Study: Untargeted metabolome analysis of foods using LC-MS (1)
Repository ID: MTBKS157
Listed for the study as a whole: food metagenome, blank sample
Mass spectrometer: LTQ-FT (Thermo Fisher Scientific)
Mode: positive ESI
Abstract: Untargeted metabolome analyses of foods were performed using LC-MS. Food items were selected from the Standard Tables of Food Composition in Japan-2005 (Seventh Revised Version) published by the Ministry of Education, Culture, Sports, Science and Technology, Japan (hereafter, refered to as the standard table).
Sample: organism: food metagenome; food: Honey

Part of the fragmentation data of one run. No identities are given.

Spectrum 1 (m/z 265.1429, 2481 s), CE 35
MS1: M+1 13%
135.1056  1; 137.9551  1; 158.0104  1; 162.0591  1; 175.1646  2; 176.1485  5; 188.0966  2; 190.0523  2; 194.1105  5; 202.1288  3; 203.0853  3; 204.0070  7; 206.0926  1; 211.9813  1; 218.0719  8; 220.2052  3; 230.1289  10; 236.0903  7; 247.9928  100; 249.1081  1

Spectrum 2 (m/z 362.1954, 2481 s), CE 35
116.0564  4; 164.1496  1; 188.2314  2; 206.2049  3; 208.1813  4; 210.2233  10; 222.2084  4; 229.1456  3; 234.1202  7; 247.2903  3; 250.2019  1; 252.1523  78; 254.2650  2; 263.1656  2; 280.2148  4; 281.7557  2; 285.2233  1; 298.3316  19; 300.3206  17; 306.2449  9; 308.1829  1; 316.2221  13; 318.3053  5; 320.2254  2; 326.2047  13; 334.2830  5; 344.2325  100; 345.2706  2

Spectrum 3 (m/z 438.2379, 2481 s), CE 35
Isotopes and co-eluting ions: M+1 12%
146.9565  12; 172.1770  1; 203.0712  4; 204.1555  100; 205.0099  4; 218.1123  7; 221.0598  3; 235.9648  2; 238.0276  2; 255.2118  1; 267.1506  1; 275.2563  14; 276.0186  2; 292.2556  97; 293.1338  4; 317.2147  2; 318.2586  6; 339.2953  3; 346.3846  2; 360.3867  1; 365.2751  2; 367.3597  2; 391.1821  2; 392.2101  2; 402.1134  2; 420.1220  50; 421.3305  52; 428.9702  4

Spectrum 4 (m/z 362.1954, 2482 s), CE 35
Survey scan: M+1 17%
116.0778  2; 187.0464  1; 188.1625  3; 206.1901  4; 207.0541  2; 208.2500  5; 210.0727  14; 211.2447  2; 220.1093  2; 222.2003  3; 229.2118  5; 234.2402  7; 236.1248  1; 250.2046  2; 252.2181  90; 262.1264  3; 263.2443  3; 280.2708  4; 298.3154  11; 300.2679  22; 304.1801  2; 306.1880  10; 316.3439  10; 318.3461  6; 326.1985  13; 334.1909  7; 344.2510  100; 345.3218  3

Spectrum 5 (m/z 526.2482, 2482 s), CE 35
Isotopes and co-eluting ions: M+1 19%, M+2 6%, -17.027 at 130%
221.0487  5; 249.2403  2; 280.1578  4; 298.2326  21; 317.2769  2; 336.2921  2; 363.8360  2; 365.0830  5; 366.3134  3; 372.2228  3; 374.2966  2; 383.3258  49; 384.8264  3; 387.3729  2; 393.3561  16; 411.3051  100; 413.3687  6; 423.2862  2; 445.3623  3; 446.3649  4; 455.2896  3; 470.5461  2; 487.3917  2; 490.1572  9; 491.0585  7; 508.3067  42; 509.3654  13; 516.9032  2

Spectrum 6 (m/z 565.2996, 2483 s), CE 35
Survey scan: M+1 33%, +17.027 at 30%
259.2341  5; 303.1109  4; 326.0751  12; 356.3453  5; 367.3090  10; 386.1616  23; 404.0178  13; 413.9073  7; 415.4958  4; 428.3997  7; 456.0493  8; 458.3895  6; 463.0834  5; 477.3792  10; 479.2484  7; 485.2912  4; 491.2397  9; 494.5196  6; 506.5707  13; 508.2117  4; 517.6113  20; 520.1598  34; 528.8832  7; 530.2043  17; 539.4083  10; 548.3127  100; 549.2701  12; 554.2689  7

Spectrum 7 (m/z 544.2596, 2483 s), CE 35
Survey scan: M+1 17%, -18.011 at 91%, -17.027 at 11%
174.1000  5; 179.1536  5; 214.0499  3; 262.0050  4; 364.3965  5; 381.4073  9; 382.4185  15; 395.2280  5; 406.3182  4; 417.3163  3; 418.8079  5; 429.4193  3; 437.2341  10; 453.4579  12; 466.9700  5; 474.7195  8; 482.3788  6; 491.1697  46; 500.0762  8; 501.7662  6; 502.4534  6; 508.7175  50; 509.3316  38; 512.4575  3; 526.2245  100; 527.2774  18; 529.3150  6; 534.7314  18

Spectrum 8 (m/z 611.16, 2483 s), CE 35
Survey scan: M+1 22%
194.9664  9; 302.3456  8; 303.2072  100; 376.4558  8; 419.4000  9; 429.2778  10; 431.1331  12; 446.5127  9; 448.4758  7; 449.3047  35; 463.2131  7; 464.9886  30; 478.2300  9; 506.2944  12; 508.3362  8; 515.0614  10; 520.4351  11; 523.5925  7; 529.6757  7; 557.3218  9; 568.1976  9; 574.5134  69; 575.4252  28; 589.9011  9; 592.3150  68; 593.3133  51; 594.1836  9; 599.8273  8

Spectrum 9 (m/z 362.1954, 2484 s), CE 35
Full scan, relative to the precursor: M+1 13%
115.9755  4; 201.0685  2; 206.1543  5; 208.1572  6; 210.0192  13; 220.2439  2; 222.2152  3; 229.1732  6; 231.1469  3; 234.1646  9; 247.2109  3; 250.2135  2; 252.1819  85; 262.2364  2; 271.9692  3; 280.2406  4; 288.1285  2; 298.3416  18; 300.3058  17; 304.1737  2; 306.2452  8; 316.2804  15; 318.3783  4; 320.1809  2; 326.3100  12; 334.3116  7; 344.2525  100; 345.1747  4

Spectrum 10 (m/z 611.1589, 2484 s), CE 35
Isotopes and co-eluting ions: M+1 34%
287.1075  29; 303.2726  100; 371.0786  12; 420.4756  8; 428.8459  21; 431.0687  42; 465.1321  63; 482.3082  35; 508.3432  24; 522.6500  31; 556.6617  19; 564.5493  12; 570.0529  20; 574.4321  64; 575.2215  12; 592.3958  78; 593.1118  31; 601.2875  20

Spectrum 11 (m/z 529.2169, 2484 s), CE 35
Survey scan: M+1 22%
205.1094  2; 282.2231  1; 283.2137  1; 296.3444  1; 323.3203  4; 331.9589  1; 335.3531  2; 356.9966  1; 361.3961  4; 365.4413  1; 367.1380  30; 392.4146  3; 397.9161  3; 409.0234  3; 456.5361  4; 465.5442  3; 467.9316  1; 476.2162  1; 485.3142  24; 493.4668  2; 494.3268  2; 511.2964  32; 512.3775  100

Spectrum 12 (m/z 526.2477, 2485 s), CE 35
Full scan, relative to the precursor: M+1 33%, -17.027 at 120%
233.1201  5; 280.2154  2; 298.1143  27; 346.4014  4; 382.2178  2; 383.3347  35; 393.1540  24; 406.0883  3; 411.2150  100; 413.2884  7; 429.3304  2; 437.0991  6; 445.4294  4; 455.5438  2; 456.4090  3; 473.2155  3; 480.2853  2; 482.1470  6; 490.5269  15; 491.2524  5; 492.5368  5; 496.1677  3; 498.3635  5; 507.7429  4; 508.3813  32; 509.3000  9; 516.9017  3; 517.8614  2

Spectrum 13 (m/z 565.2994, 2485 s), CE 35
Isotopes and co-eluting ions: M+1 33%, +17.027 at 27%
226.2023  9; 244.2943  9; 326.1433  10; 352.2330  11; 354.1557  10; 404.3699  27; 405.1321  5; 417.2200  9; 428.2099  6; 434.2991  8; 444.4525  10; 467.2946  13; 469.0447  12; 479.0625  6; 480.2311  8; 490.2274  5; 500.1498  4; 502.3649  5; 504.4016  4; 506.7070  11; 507.3337  11; 519.2145  4; 530.2197  14; 531.1567  7; 536.4363  8; 539.6863  14; 548.3729  100; 549.2219  12

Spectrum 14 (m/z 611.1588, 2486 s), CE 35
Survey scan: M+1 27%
303.1207  100; 367.1817  5; 383.1041  4; 384.2856  8; 385.0043  4; 402.3088  7; 420.3641  5; 430.2324  6; 431.1953  7; 433.2600  3; 447.0468  6; 448.5245  26; 449.4282  7; 465.1222  40; 485.3307  4; 496.9112  4; 527.5602  5; 552.2681  5; 562.5566  4; 567.2018  5; 574.5156  17; 575.5375  11; 582.7260  3; 583.8150  4; 592.4200  45; 593.3590  37; 601.3508  4; 606.0712  5

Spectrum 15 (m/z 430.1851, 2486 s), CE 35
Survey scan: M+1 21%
189.9956  5; 326.1697  100; 412.2443  6

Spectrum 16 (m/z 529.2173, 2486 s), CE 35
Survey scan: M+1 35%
205.0751  2; 274.3450  2; 297.3021  1; 306.0872  2; 320.2894  1; 331.2623  1; 347.6891  1; 349.3083  4; 350.3472  5; 361.3852  1; 367.2091  22; 368.2090  1; 379.3298  2; 392.3243  2; 409.0876  1; 422.2880  1; 445.3854  2; 456.3326  6; 467.4386  2; 469.3368  1; 483.2862  6; 485.3677  26; 491.0117  2; 493.3254  6; 511.2422  18; 512.3104  100

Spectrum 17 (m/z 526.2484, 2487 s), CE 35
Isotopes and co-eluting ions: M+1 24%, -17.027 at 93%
185.0108  4; 277.3275  3; 279.9645  3; 298.1384  27; 346.3108  3; 347.2938  4; 364.3663  6; 365.2242  4; 374.3698  6; 380.2084  2; 381.3547  4; 383.2571  26; 385.4457  2; 393.3626  33; 395.2811  3; 400.2610  3; 406.5010  4; 411.2944  100; 413.3748  11; 429.6876  4; 455.2772  5; 466.5087  2; 473.2827  2; 484.3243  10; 498.4769  2; 507.5236  3; 508.1971  42; 509.3305  7

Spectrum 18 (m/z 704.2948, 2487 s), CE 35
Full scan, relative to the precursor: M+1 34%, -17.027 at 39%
338.0567  6; 344.7513  7; 375.3840  8; 377.2081  6; 379.1947  9; 460.2043  6; 469.3528  7; 488.6617  8; 506.5695  6; 523.9354  24; 528.8040  11; 542.1854  8; 543.4609  11; 571.1710  7; 582.4256  10; 584.2985  8; 610.3882  7; 643.2171  5; 650.4874  8; 659.6763  6; 660.3713  10; 662.0320  5; 667.5073  15; 668.7819  23; 676.8146  10; 685.7047  68; 686.3190  100; 687.4592  13

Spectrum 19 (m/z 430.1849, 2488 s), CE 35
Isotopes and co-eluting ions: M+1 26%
190.1034  2; 308.3013  2; 326.1327  100; 412.2922  3

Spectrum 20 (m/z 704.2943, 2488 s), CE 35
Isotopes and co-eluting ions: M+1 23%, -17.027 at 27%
351.9511  7; 402.3557  12; 458.5277  15; 497.6552  12; 505.0552  18; 524.3661  28; 534.3669  6; 541.8072  13; 584.3401  7; 589.3388  16; 614.5109  20; 615.6884  8; 620.3498  16; 638.4362  11; 644.3032  14; 649.5037  8; 650.4675  23; 654.3020  7; 660.4855  24; 663.3418  12; 667.3150  6; 668.9766  18; 679.8099  16; 685.3201  29; 686.3304  100; 687.5837  8; 691.8635  24; 695.0162  18

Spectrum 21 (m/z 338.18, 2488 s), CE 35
99.9565  1; 127.9887  5; 130.1223  2; 174.0753  3; 193.1165  2; 193.8112  3; 211.0518  6; 221.2741  1; 223.2256  2; 226.2457  2; 233.2935  1; 254.8387  2; 256.2947  2; 257.2682  3; 267.1052  3; 275.8046  1; 278.0962  2; 282.1729  2; 284.8933  100; 292.1222  2; 294.0502  3; 297.1065  2; 301.2946  5; 302.8489  58; 315.6837  3; 320.3616  55; 321.2369  15; 329.9164  5

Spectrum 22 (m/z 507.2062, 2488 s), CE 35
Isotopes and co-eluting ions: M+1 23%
166.0980  5; 273.0343  8; 293.0818  5; 309.0710  24; 310.1598  71; 312.9743  5; 327.2246  6; 328.2251  23; 339.2882  5; 345.0488  20; 346.1738  84; 347.3658  5; 394.3458  6; 404.3242  13; 436.1392  4; 437.0099  24; 446.3262  7; 455.0826  17; 460.4333  4; 461.2921  4; 462.1771  27; 466.3230  4; 467.4554  5; 472.1743  27; 480.7442  13; 489.5860  20; 490.2215  100; 491.3546  14

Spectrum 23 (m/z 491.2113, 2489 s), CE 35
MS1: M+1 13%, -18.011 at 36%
215.0704  2; 235.1373  2; 245.1560  2; 268.9749  3; 275.2394  2; 293.2471  14; 310.6998  10; 311.3654  25; 329.0770  53; 347.1411  7; 360.3123  7; 371.2366  3; 375.1512  7; 402.6633  2; 411.4284  2; 413.3773  2; 419.2129  3; 424.9727  2; 428.3412  3; 437.1714  17; 448.4751  2; 455.1295  20; 458.0616  7; 463.2648  5; 472.4317  12; 473.2700  100; 474.3908  5; 482.6778  3

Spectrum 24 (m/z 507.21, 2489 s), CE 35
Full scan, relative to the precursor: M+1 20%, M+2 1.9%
165.0533  4; 182.9017  8; 200.9495  7; 266.1447  2; 273.3388  3; 278.8315  2; 291.1201  10; 309.1162  100; 327.2464  19; 345.2131  90; 347.1677  2; 353.0493  2; 357.3850  2; 415.9635  4; 417.1519  2; 428.8194  2; 434.1385  2; 435.2298  2; 453.5114  2; 461.2581  2; 463.3026  3; 470.9856  22; 471.6563  3; 488.3676  22; 489.2441  74; 494.9330  3; 497.3952  2; 498.2715  4

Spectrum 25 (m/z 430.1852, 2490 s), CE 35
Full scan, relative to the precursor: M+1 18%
190.1307  1; 326.1570  100; 412.0738  4

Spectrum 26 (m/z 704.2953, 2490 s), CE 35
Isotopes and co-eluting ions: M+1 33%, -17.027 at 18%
258.1748  41; 325.1031  17; 404.1315  55; 418.9391  20; 425.2725  20; 463.3705  69; 470.6596  42; 482.4896  15; 483.4128  41; 489.6658  69; 494.4417  17; 506.9181  57; 523.5851  51; 534.4001  27; 543.8848  25; 561.2053  47; 584.2364  50; 589.4210  16; 614.8709  17; 619.4092  43; 622.8238  61; 632.5922  64; 644.3784  22; 651.2303  23; 660.3550  49; 667.2598  100; 668.7743  12; 686.4445  94

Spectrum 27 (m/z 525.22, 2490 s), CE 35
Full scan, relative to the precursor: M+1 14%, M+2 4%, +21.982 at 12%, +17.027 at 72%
220.0011  4; 260.2440  3; 265.1350  6; 280.0745  3; 282.2840  12; 327.1368  4; 337.2532  4; 345.1917  4; 351.2794  6; 363.3493  4; 399.3419  4; 405.1098  3; 408.0725  3; 427.1718  3; 444.9807  9; 463.3356  6; 465.3984  6; 466.3935  3; 469.1172  3; 471.3209  8; 479.0976  6; 480.4276  6; 489.3625  11; 493.4446  13; 495.2910  7; 507.2740  100; 508.0385  4; 515.6846  6

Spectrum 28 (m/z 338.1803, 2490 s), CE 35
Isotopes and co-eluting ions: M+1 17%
223.0885  10; 234.2142  15; 247.9477  13; 249.1610  19; 285.0656  74; 302.7024  10; 317.0820  13; 320.1893  100; 320.9846  59

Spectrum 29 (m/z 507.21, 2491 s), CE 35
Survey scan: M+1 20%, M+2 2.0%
165.0231  6; 183.0423  9; 200.8168  7; 263.0445  2; 291.0533  10; 309.1393  83; 309.8112  2; 327.1345  20; 328.1514  3; 345.0130  100; 358.3608  2; 375.3192  2; 381.4301  2; 387.4535  3; 395.1064  2; 407.7512  4; 417.2108  2; 422.3368  6; 441.2454  2; 453.0054  9; 460.2506  2; 463.2506  3; 470.4852  5; 471.2402  21; 479.3721  3; 486.9805  3; 488.5793  38; 489.2855  68

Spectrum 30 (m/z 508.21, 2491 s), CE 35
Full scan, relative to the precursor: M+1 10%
182.8863  16; 275.0988  5; 279.3435  4; 280.2002  5; 282.1035  7; 291.9901  14; 309.2448  30; 310.1769  86; 328.3221  14; 345.1917  48; 346.1396  76; 347.3772  12; 364.2352  8; 404.2729  5; 418.3688  6; 424.1585  5; 424.9121  10; 453.4410  4; 454.1357  8; 455.0905  8; 467.4761  5; 471.8682  16; 472.5423  8; 478.2193  6; 490.3376  100; 491.0857  8; 496.0678  18; 499.6660  11

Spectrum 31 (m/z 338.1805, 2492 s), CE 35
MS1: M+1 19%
106.9431  2; 131.1075  3; 159.0164  3; 172.9084  3; 174.1761  2; 177.1546  2; 203.0271  2; 210.9884  10; 236.1241  2; 242.2199  2; 246.2582  2; 255.2890  2; 261.1765  3; 276.9445  7; 279.0555  2; 284.3367  14; 285.0125  100; 292.2070  4; 293.3043  11; 297.2424  3; 302.1916  19; 303.0799  45; 307.7662  2; 320.1990  77; 321.0000  19; 323.2374  2; 326.8260  4; 328.7423  2

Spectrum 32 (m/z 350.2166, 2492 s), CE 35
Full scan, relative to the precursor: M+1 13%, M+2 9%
144.8569  4; 147.1044  4; 163.0219  6; 169.9576  6; 171.0778  8; 173.0136  5; 180.0451  15; 191.1059  4; 209.9859  4; 233.2196  5; 243.0421  3; 285.1127  4; 288.2795  54; 289.0689  8; 291.2199  4; 292.7078  5; 302.2124  6; 304.2888  18; 306.3388  13; 314.3790  39; 315.2805  8; 318.9148  8; 320.1798  6; 321.1981  4; 332.1969  100; 333.2254  35; 335.9793  6; 341.0376  6

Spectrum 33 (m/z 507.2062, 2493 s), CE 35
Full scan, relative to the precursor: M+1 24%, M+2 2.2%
183.0602  7; 201.0331  6; 206.1805  1; 229.0617  2; 235.1781  2; 237.0637  3; 273.2001  1; 278.7674  2; 290.9696  8; 294.9296  2; 304.8557  2; 309.1901  100; 327.0730  20; 345.1871  78; 355.3264  2; 367.8894  2; 391.3664  2; 416.4778  2; 446.9467  1; 453.2953  2; 471.0961  12; 478.3131  6; 486.8383  1; 488.5712  24; 489.2487  39; 490.3654  2; 491.0470  4; 497.8184  1

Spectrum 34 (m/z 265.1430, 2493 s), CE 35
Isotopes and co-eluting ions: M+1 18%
135.1204  2; 136.9978  2; 157.1642  2; 159.1091  1; 161.1861  2; 173.1862  1; 175.1312  6; 187.0363  3; 188.9536  2; 193.1618  4; 201.1714  4; 203.1051  9; 205.1716  2; 211.2428  2; 217.0972  8; 219.1778  4; 229.1282  11; 235.0143  6; 246.9791  100; 248.0250  2

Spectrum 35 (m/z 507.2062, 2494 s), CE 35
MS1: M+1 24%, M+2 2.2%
201.1115  5; 309.3330  13; 310.2114  32; 315.9771  5; 327.1550  14; 328.2366  17; 335.9877  5; 345.3705  22; 346.3165  43; 347.2672  6; 358.3608  5; 388.2885  4; 404.0276  4; 417.6665  13; 424.2832  5; 426.3371  6; 448.3326  7; 449.2896  6; 454.3100  7; 462.5537  7; 467.9828  5; 472.1075  11; 473.2097  5; 489.5426  41; 490.2614  100; 491.3378  8; 492.3206  9; 498.8268  13

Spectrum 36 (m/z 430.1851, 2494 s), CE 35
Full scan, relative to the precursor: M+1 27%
326.1099  72; 327.2363  100; 412.2440  3; 413.2087  10

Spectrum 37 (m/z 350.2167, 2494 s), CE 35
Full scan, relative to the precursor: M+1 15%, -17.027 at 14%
144.8136  10; 152.9900  26; 164.0944  4; 171.0675  14; 198.1692  6; 219.1535  13; 232.1415  37; 232.8804  4; 234.2427  11; 240.8566  4; 261.7415  7; 270.1426  4; 283.1315  14; 288.3202  37; 290.2383  6; 292.2374  11; 297.2354  6; 300.8596  4; 304.1426  36; 306.0010  7; 307.1986  4; 314.2083  40; 315.0789  16; 316.8568  9; 319.2555  20; 326.7203  5; 332.2227  100; 332.9901  33

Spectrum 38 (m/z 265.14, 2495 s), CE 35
135.0281  1; 146.9957  2; 156.9024  1; 161.0766  2; 165.1104  2; 175.0963  3; 183.1332  1; 187.1537  4; 189.0444  1; 192.9780  2; 201.1740  5; 202.9896  6; 205.0848  1; 211.0409  4; 216.9388  4; 219.0828  4; 229.1465  9; 235.1786  8; 246.9541  100; 247.9582  2

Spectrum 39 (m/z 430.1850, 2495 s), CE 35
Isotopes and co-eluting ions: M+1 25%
326.1331  100; 327.1911  53; 412.2065  4; 413.1949  4

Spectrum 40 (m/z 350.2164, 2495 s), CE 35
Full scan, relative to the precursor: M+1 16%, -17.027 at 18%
125.8636  4; 171.1368  9; 180.0637  10; 180.9621  4; 184.0591  9; 187.9669  7; 191.1991  4; 210.1902  4; 215.0516  7; 218.9532  9; 233.2382  10; 244.1097  14; 251.1213  4; 260.2816  7; 261.2043  4; 264.2725  5; 278.3178  12; 286.3247  6; 288.2371  100; 289.1111  21; 290.0643  13; 302.3707  16; 314.0994  30; 315.3614  5; 326.9263  7; 331.8167  34; 333.2123  7; 341.0938  25

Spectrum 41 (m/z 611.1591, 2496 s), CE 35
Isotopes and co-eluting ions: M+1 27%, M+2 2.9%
287.0702  28; 288.0353  29; 299.2837  11; 303.1675  100; 304.1208  71; 305.1591  13; 320.3642  12; 329.2739  20; 330.3131  9; 353.2803  9; 384.4189  9; 398.4219  10; 414.1050  14; 431.2327  30; 432.1358  10; 449.2770  62; 450.2552  56; 465.0145  18; 466.1080  55; 497.3296  9; 522.1671  23; 552.2627  10; 568.5710  10; 569.2875  10; 575.2475  23; 576.2316  10; 593.1800  42; 594.2491  40

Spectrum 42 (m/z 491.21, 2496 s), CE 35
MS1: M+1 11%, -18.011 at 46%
155.0740  1; 185.1972  2; 205.0389  2; 238.0187  3; 244.9726  3; 280.8252  4; 292.1047  2; 293.1957  2; 311.1992  24; 329.1466  15; 344.3276  3; 347.0894  11; 373.2242  3; 375.3881  5; 376.4020  4; 399.0517  2; 400.2396  2; 401.1121  5; 417.3055  2; 437.2511  5; 446.1391  2; 447.3181  3; 455.2959  26; 460.4563  4; 473.1339  100; 474.0489  5; 477.1991  4; 481.4792  1

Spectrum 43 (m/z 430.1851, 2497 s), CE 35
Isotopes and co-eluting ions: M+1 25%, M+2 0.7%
326.1922  100; 327.2992  47; 412.2598  3; 413.2148  4

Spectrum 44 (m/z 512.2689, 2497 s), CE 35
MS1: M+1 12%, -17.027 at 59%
262.2290  6; 268.2402  2; 271.0790  3; 276.0521  4; 298.0756  3; 325.0779  4; 332.0687  2; 332.8736  2; 342.8131  2; 345.0065  4; 346.2907  2; 360.3133  6; 369.4146  2; 391.9850  5; 394.4657  3; 398.3364  4; 425.2493  2; 428.4493  17; 446.2976  3; 451.0955  2; 463.8632  4; 466.3479  4; 474.2971  5; 476.2451  5; 484.3404  11; 494.5978  100; 495.4061  4; 504.0530  3

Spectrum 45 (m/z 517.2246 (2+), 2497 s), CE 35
202.9923  2; 305.0516  2; 355.2190  100; 356.1910  5; 365.1414  29; 366.2597  2; 397.1497  1; 499.3759  3

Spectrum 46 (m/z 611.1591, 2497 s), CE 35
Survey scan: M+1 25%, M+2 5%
222.0556  15; 287.1052  35; 288.0657  27; 303.1528  100; 304.0911  24; 328.9509  9; 389.3271  19; 407.0903  23; 413.1113  11; 431.1392  33; 449.2383  37; 450.2755  53; 456.1315  9; 465.1632  10; 466.1099  34; 480.4173  12; 482.0064  17; 489.2327  10; 512.7581  19; 558.8237  12; 566.4978  14; 567.4356  22; 568.5475  9; 575.2785  9; 576.1765  17; 588.3569  8; 593.2379  80; 594.1968  81

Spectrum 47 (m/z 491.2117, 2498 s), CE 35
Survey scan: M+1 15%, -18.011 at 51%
226.1558  4; 234.8293  5; 263.0959  6; 272.1646  5; 275.3002  5; 293.1352  12; 311.1484  55; 329.2884  43; 347.1176  12; 348.2510  4; 353.1076  4; 365.4116  5; 391.3086  4; 400.7298  5; 401.4923  4; 409.9566  7; 421.8550  4; 423.3912  4; 437.1980  28; 441.0308  6; 453.1550  6; 455.2194  29; 462.2586  5; 463.2589  4; 464.2257  8; 473.2268  100; 474.3494  5; 482.1328  11

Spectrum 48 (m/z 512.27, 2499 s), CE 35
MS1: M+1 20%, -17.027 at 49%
247.2048  6; 293.3270  3; 332.0752  7; 334.2248  4; 343.8514  4; 350.3107  1; 358.2926  3; 363.2033  6; 365.4505  2; 367.0026  2; 371.2880  5; 392.4697  1; 396.3018  3; 437.2856  1; 440.4715  4; 457.0984  2; 458.6564  3; 459.4588  12; 464.1917  3; 467.2904  4; 468.2304  10; 470.0351  4; 476.3196  7; 477.3517  6; 484.5829  2; 494.1983  100; 495.0681  86; 502.8819  16

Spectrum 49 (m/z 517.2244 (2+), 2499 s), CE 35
305.1503  2; 355.2576  100; 356.3126  5; 365.1718  24; 499.2451  2

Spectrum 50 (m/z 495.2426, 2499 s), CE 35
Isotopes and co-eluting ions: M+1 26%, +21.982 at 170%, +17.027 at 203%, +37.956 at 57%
152.9053  38; 160.1086  8; 271.0668  7; 300.1100  9; 306.0530  7; 315.2584  73; 324.8683  28; 332.1280  97; 333.1891  100; 340.2118  7; 342.9715  10; 347.1392  7; 356.0551  16; 371.0377  10; 375.2489  10; 381.2942  16; 396.3111  14; 404.3524  7; 428.7290  8; 441.0339  6; 451.4411  16; 457.3460  45; 458.9330  31; 459.8011  20; 476.3172  46; 477.1893  62; 478.2747  18; 485.9302  16

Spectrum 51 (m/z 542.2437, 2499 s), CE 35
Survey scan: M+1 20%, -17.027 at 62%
198.0825  1; 290.3031  3; 304.1609  13; 305.1963  5; 310.1003  2; 312.3887  3; 315.1580  9; 333.8962  5; 344.2080  6; 358.1888  5; 362.1668  23; 364.2188  1; 365.2994  5; 380.2021  18; 381.3295  7; 389.0179  1; 389.9456  2; 422.8511  2; 429.3088  8; 434.7108  7; 458.3829  6; 460.7635  4; 464.2307  8; 468.1104  2; 483.0154  7; 506.4285  23; 524.3917  100; 525.5106  3
